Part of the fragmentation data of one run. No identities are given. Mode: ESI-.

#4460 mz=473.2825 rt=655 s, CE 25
data = [(473.282, 100), (458.313, 2), (455.081, 3), (397.777, 2), (319.306, 2), (155.914, 3)]

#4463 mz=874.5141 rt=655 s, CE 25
data = [(874.512, 100), (564.262, 37), (562.249, 31), (411.207, 23), (400.132, 7), (344.410, 7), (298.001, 17), (283.264, 15), (281.250, 33), (260.960, 8), (256.122, 7), (112.984, 24), (101.085, 6), (86.111, 7)]

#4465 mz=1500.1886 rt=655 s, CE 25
data = [(1467.200, 7), (1334.087, 7), (824.917, 7), (744.556, 37), (627.080, 7), (568.813, 6), (495.168, 7), (317.073, 7), (305.246, 12), (288.871, 6), (283.263, 37), (281.248, 100), (141.803, 7), (132.119, 6), (97.479, 33)]

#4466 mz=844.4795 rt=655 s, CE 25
data = [(844.483, 84), (784.569, 21), (784.432, 71), (757.566, 18), (716.046, 17), (696.526, 16), (452.365, 18), (283.264, 42), (281.248, 100), (235.792, 15), (196.896, 15), (152.994, 21), (141.959, 36), (78.957, 24)]

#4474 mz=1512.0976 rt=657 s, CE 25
data = [(744.555, 33), (480.309, 4), (283.265, 31), (281.280, 3), (281.249, 100), (140.011, 4), (97.477, 8)]

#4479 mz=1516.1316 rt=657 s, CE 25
data = [(1133.130, 8), (770.567, 27), (744.552, 24), (471.690, 8), (349.844, 8), (340.150, 6), (309.280, 41), (283.560, 8), (283.263, 23), (281.249, 100), (206.001, 9), (197.296, 7), (112.257, 8), (97.477, 13)]

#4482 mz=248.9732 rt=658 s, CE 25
data = [(249.027, 1), (249.016, 1), (248.973, 100), (248.919, 1)]

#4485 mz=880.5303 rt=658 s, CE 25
data = [(812.544, 6), (744.554, 57), (480.310, 5), (283.264, 26), (281.249, 100), (112.984, 6)]

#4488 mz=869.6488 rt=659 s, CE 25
data = [(813.601, 100), (473.874, 75), (367.155, 83), (321.385, 87), (117.964, 72)]

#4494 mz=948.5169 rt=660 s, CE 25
data = [(812.542, 13), (750.340, 4), (744.554, 72), (480.308, 7), (336.390, 3), (283.264, 32), (281.249, 100), (230.057, 4), (158.976, 3), (112.984, 35)]

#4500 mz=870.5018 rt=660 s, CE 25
data = [(806.486, 11), (802.514, 57), (744.550, 26), (642.175, 11), (601.026, 9), (542.186, 10), (332.263, 10), (283.264, 37), (281.249, 100), (102.955, 27)]

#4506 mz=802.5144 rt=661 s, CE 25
data = [(802.511, 29), (744.553, 17), (742.548, 4), (536.548, 5), (492.073, 4), (480.312, 6), (355.264, 5), (339.208, 4), (283.264, 33), (281.279, 5), (281.249, 100), (269.231, 4), (81.876, 4)]

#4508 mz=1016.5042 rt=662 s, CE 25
data = [(812.546, 32), (744.555, 80), (641.976, 14), (640.306, 14), (304.737, 11), (290.979, 12), (286.099, 13), (283.264, 16), (281.250, 100), (112.984, 100), (109.082, 12), (101.023, 11)]

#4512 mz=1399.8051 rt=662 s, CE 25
data = [(1263.831, 52), (1148.984, 54), (878.196, 46), (581.128, 95), (581.048, 100), (577.172, 62), (492.781, 58), (478.854, 47), (412.769, 47), (404.793, 55), (361.136, 56), (290.087, 58)]

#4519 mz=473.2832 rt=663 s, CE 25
data = [(473.282, 100), (268.651, 4), (257.952, 3)]

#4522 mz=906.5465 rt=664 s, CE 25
data = [(838.547, 26), (770.573, 100), (433.874, 16), (309.279, 62), (307.264, 92), (283.264, 25), (281.249, 92), (128.085, 14), (112.984, 23), (108.875, 15)]

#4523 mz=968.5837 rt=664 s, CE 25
data = [(790.315, 6), (581.005, 22), (503.273, 6), (326.892, 5), (214.017, 6), (112.984, 100)]

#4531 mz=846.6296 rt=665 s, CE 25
data = [(786.600, 66), (778.573, 37), (534.371, 11), (384.050, 12), (363.328, 13), (359.297, 13), (337.313, 11), (337.076, 11), (331.264, 100), (329.249, 24), (323.297, 49), (316.838, 12), (309.281, 30), (303.234, 22), (297.279, 15), (295.264, 43), (283.264, 35), (281.248, 83), (269.248, 23), (255.233, 45), (172.920, 9), (112.985, 16)]

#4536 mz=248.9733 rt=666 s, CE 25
data = [(248.973, 100), (112.984, 2)]

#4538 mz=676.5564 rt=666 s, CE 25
data = [(417.027, 31), (288.292, 93), (97.481, 100), (97.474, 49), (91.656, 25), (90.001, 25)]

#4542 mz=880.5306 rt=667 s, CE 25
data = [(812.536, 4), (744.556, 52), (286.264, 3), (283.264, 31), (281.280, 5), (281.248, 100), (236.213, 4), (218.793, 3), (194.187, 3), (180.859, 3), (112.984, 7), (92.926, 4)]

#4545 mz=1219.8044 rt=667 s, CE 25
data = [(1173.796, 100), (970.706, 28), (703.866, 21), (581.038, 81), (504.871, 21), (374.295, 20), (272.007, 22), (202.072, 23), (101.023, 23), (91.922, 23)]

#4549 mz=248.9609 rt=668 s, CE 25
data = [(112.984, 100)]

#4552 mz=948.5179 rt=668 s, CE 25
data = [(744.560, 69), (283.264, 39), (281.248, 100), (112.984, 47)]

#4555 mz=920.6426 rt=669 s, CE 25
data = [(920.634, 76), (828.774, 15), (716.553, 19), (622.949, 14), (580.280, 13), (241.011, 23), (227.947, 13), (112.984, 100), (99.894, 12)]

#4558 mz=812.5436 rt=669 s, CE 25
data = [(812.532, 4), (744.553, 29), (480.309, 3), (283.264, 34), (281.280, 4), (281.249, 100)]

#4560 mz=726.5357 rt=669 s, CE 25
data = [(618.883, 7), (307.264, 8), (284.758, 7), (281.248, 28), (279.232, 27), (252.955, 8), (242.839, 7), (226.910, 6), (176.804, 6), (158.975, 100), (115.919, 91), (100.932, 34)]

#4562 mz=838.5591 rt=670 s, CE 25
data = [(770.574, 53), (528.802, 8), (311.296, 9), (309.280, 31), (307.264, 100), (283.264, 36), (281.248, 47), (279.232, 17), (253.217, 11)]

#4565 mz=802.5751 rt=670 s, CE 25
data = [(744.550, 16), (622.864, 16), (586.304, 14), (492.346, 44), (461.087, 13), (349.941, 14), (327.232, 100), (283.269, 17), (283.243, 50), (281.249, 79), (229.899, 14), (158.975, 28), (115.920, 30), (109.864, 13)]

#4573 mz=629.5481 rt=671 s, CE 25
data = [(427.934, 96), (397.484, 100), (349.396, 85), (130.936, 77), (94.034, 93)]

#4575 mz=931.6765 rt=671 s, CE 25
data = [(931.675, 100), (542.453, 4), (175.936, 4), (140.011, 5), (78.957, 5)]

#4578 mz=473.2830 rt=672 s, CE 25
data = [(473.282, 100), (115.451, 4), (97.478, 6), (78.207, 4)]

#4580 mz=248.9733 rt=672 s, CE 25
data = [(248.973, 100), (112.984, 2)]

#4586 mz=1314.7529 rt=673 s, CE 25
data = [(1132.769, 60), (504.203, 12), (358.281, 12), (337.107, 9), (221.067, 19), (179.056, 17), (161.044, 20), (113.023, 17), (112.984, 100), (101.023, 21), (89.022, 21)]

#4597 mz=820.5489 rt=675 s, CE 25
data = [(760.588, 8), (752.561, 25), (464.314, 9), (446.300, 4), (417.176, 4), (357.281, 5), (305.249, 100), (283.264, 5), (281.248, 6), (269.249, 8), (255.234, 8), (160.146, 4), (112.929, 4)]

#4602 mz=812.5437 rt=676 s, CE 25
data = [(744.553, 28), (305.252, 4), (283.264, 24), (281.248, 100)]

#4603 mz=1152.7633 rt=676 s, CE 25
data = [(1106.758, 100), (944.704, 9), (782.651, 31), (620.599, 16), (263.078, 19), (245.067, 7), (221.066, 42), (179.055, 59), (161.045, 47), (149.045, 4), (143.034, 41), (131.034, 6), (122.976, 5), (119.034, 20), (113.023, 31), (112.984, 5), (101.023, 52), (97.028, 6), (89.023, 41), (87.007, 7), (85.028, 4), (83.012, 5)]

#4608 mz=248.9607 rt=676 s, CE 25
data = [(112.984, 100)]

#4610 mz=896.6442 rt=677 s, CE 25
data = [(886.075, 7), (358.285, 7), (357.280, 9), (230.044, 9), (112.984, 100)]

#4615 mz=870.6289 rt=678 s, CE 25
data = [(116.852, 5), (112.984, 100), (101.845, 4), (97.476, 24), (92.951, 4)]

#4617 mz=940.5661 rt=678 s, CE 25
data = [(804.594, 45), (751.591, 5), (750.925, 5), (464.315, 5), (446.305, 5), (439.099, 4), (357.280, 100), (357.239, 7), (112.984, 27), (91.091, 4)]

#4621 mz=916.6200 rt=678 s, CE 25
data = [(672.292, 16), (370.762, 14), (344.359, 14), (158.975, 100), (115.920, 82), (112.984, 15), (102.955, 14), (100.932, 30)]

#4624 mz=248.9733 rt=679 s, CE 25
data = [(248.973, 100), (112.984, 2)]

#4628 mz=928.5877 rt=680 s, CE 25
data = [(661.260, 5), (547.518, 5), (386.143, 5), (352.867, 4), (255.235, 5), (127.058, 4), (112.984, 100)]

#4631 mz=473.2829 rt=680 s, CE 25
data = [(473.282, 100), (229.804, 5), (190.676, 5), (186.392, 5), (111.409, 4), (97.480, 26)]

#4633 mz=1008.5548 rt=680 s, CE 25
data = [(975.961, 11), (872.575, 15), (804.587, 53), (581.012, 18), (580.919, 25), (476.930, 9), (357.280, 100), (247.221, 10), (112.984, 58)]

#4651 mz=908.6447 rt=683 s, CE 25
data = [(867.960, 4), (352.602, 4), (114.808, 3), (112.984, 100), (110.333, 3), (97.479, 4), (80.915, 10)]

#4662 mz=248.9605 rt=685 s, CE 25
data = [(112.984, 100)]

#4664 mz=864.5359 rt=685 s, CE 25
data = [(796.566, 17), (756.425, 7), (728.681, 11), (728.561, 90), (464.318, 5), (436.284, 10), (357.282, 7), (333.280, 10), (309.280, 100), (281.248, 99), (230.159, 7), (112.984, 6), (80.952, 9)]

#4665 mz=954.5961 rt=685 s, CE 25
data = [(576.241, 5), (345.151, 4), (269.911, 4), (180.972, 6), (158.974, 27), (137.014, 4), (132.941, 4), (115.920, 27), (112.984, 100), (100.932, 7)]

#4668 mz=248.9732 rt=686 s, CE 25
data = [(248.973, 100), (112.984, 1)]

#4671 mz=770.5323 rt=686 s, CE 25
data = [(702.543, 29), (464.315, 9), (309.279, 4), (307.265, 31), (283.265, 16), (281.249, 10), (255.233, 100)]

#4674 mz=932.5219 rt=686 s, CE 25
data = [(796.551, 25), (728.561, 100), (617.210, 7), (464.314, 10), (333.278, 7), (309.280, 46), (282.129, 8), (281.249, 93), (263.935, 6), (158.976, 7), (112.984, 43)]

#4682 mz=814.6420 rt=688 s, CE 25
data = [(768.642, 90), (606.586, 100), (494.777, 10), (389.299, 10), (309.279, 10), (294.935, 10), (282.252, 15), (281.249, 37), (259.078, 10), (179.056, 10), (119.033, 33), (113.023, 18), (101.023, 42), (89.022, 33)]

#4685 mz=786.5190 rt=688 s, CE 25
data = [(786.519, 31), (728.561, 31), (535.296, 5), (464.313, 14), (309.281, 20), (282.252, 6), (281.248, 100), (255.233, 7), (183.066, 5)]

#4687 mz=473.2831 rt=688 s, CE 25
data = [(473.283, 100), (433.041, 3), (300.711, 2), (257.302, 3)]

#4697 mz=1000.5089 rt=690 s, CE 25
data = [(796.542, 31), (769.900, 11), (728.561, 71), (554.278, 9), (281.248, 100), (112.984, 69), (85.884, 9)]

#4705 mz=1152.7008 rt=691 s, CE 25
data = [(970.714, 13), (489.347, 3), (437.123, 3), (180.973, 11), (166.819, 3), (112.984, 100)]

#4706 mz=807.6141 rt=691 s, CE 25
data = [(807.609, 44), (747.570, 7), (724.419, 5), (467.334, 11), (466.329, 14), (358.284, 100), (357.280, 91), (313.289, 7), (267.853, 5), (256.772, 5), (253.720, 5), (230.087, 6), (137.051, 4)]

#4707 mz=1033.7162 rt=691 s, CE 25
data = [(1018.716, 20), (955.273, 22), (459.513, 19), (325.560, 19), (240.400, 20), (173.563, 17), (123.205, 17), (97.478, 100)]

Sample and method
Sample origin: Homo sapiens
Mass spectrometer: Thermo Q Exactive Orbitrap
Preparation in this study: Cell pellets extracted with methanol-chloroform, organic phase dried and reconstituted in 50% isopropanol/acetonitrile; reversed-phase C18 UPLC (CSH), Q Exactive Orbitrap, DDA, positive and negative modes.
Sample: strain: RCC4; genotype: STBD1 knockdown (shSTBD1); material: renal cancer cells; extract: methanol-chloroform lipid extraction; medium: DMEM with 10% fetal bovine serum; method: negative ion mode
Study: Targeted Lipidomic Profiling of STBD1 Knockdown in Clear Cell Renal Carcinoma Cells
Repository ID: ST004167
